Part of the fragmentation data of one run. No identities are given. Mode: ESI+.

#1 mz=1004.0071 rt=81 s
944.9865 26
943.9877 100
928.4201 21
843.8228 29
807.8660 24
539.3112 26
523.9384 21
494.1208 18
357.2130 23
323.2042 22

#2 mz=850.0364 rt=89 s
850.0410 100
808.8226 54
807.9116 48
745.5385 47
675.9545 39
471.9580 42
437.7972 36
299.9215 37
242.9252 34
134.9875 43

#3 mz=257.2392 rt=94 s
257.2410 100
240.0796 28
237.2141 35
223.1593 34
219.2143 34
216.9299 33
185.1562 30
144.1135 38
125.0981 29
102.9108 33

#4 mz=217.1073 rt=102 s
215.1336 67
215.0847 77
155.1351 100
155.0682 21
82.9691 82

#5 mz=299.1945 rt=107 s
297.2411 38
297.2034 45
259.2565 33
258.2352 39
257.2479 100
239.2601 34
239.2255 43
223.1296 43
201.1012 44
167.9196 41

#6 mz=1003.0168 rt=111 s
944.9828 44
943.9899 100
933.1021 29
898.7638 24
879.4824 29
838.1092 29
802.2192 38
781.1301 27
695.3566 29
666.5285 22

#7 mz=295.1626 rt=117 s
277.1207 43
277.0920 55
239.2349 46
231.1077 79
183.1036 44
166.0856 100
120.0828 45
107.9665 49
105.0641 42
74.9616 45

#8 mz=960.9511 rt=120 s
960.9504 100
958.9902 33
911.1756 36
792.0990 51
735.6215 42
639.8605 49
581.9377 45
580.3160 54
501.0737 60
481.0556 46

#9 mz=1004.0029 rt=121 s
995.8623 21
985.0824 24
944.9803 27
943.9939 100
805.5261 33
773.4395 22
707.8137 20
521.4042 19
471.5474 27
468.8371 24

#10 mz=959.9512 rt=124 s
958.0013 100
897.8755 49
850.1431 89
737.4150 45
731.5949 53
711.9874 51
661.0370 55
499.7471 33
463.1361 42
306.8571 47

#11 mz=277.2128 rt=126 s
275.2334 70
275.1641 69
275.1014 100
239.0693 78
205.0948 58
201.0448 69
149.0192 66
139.1139 63
116.0025 78
95.0784 73

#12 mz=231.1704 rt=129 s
231.1705 100
229.1551 47
158.9738 29
155.1129 29
131.1146 32
123.9941 28
116.0687 49
113.9622 33
103.8599 32
97.9929 30

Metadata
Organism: Homo sapiens
Acquired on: maXis
Preparation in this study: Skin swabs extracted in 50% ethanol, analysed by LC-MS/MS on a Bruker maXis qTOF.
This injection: material: facial skin swab; time: day 10
Dataset: 3D molecular analysis of skin surface Time Course -man-Face. MS/MS Data
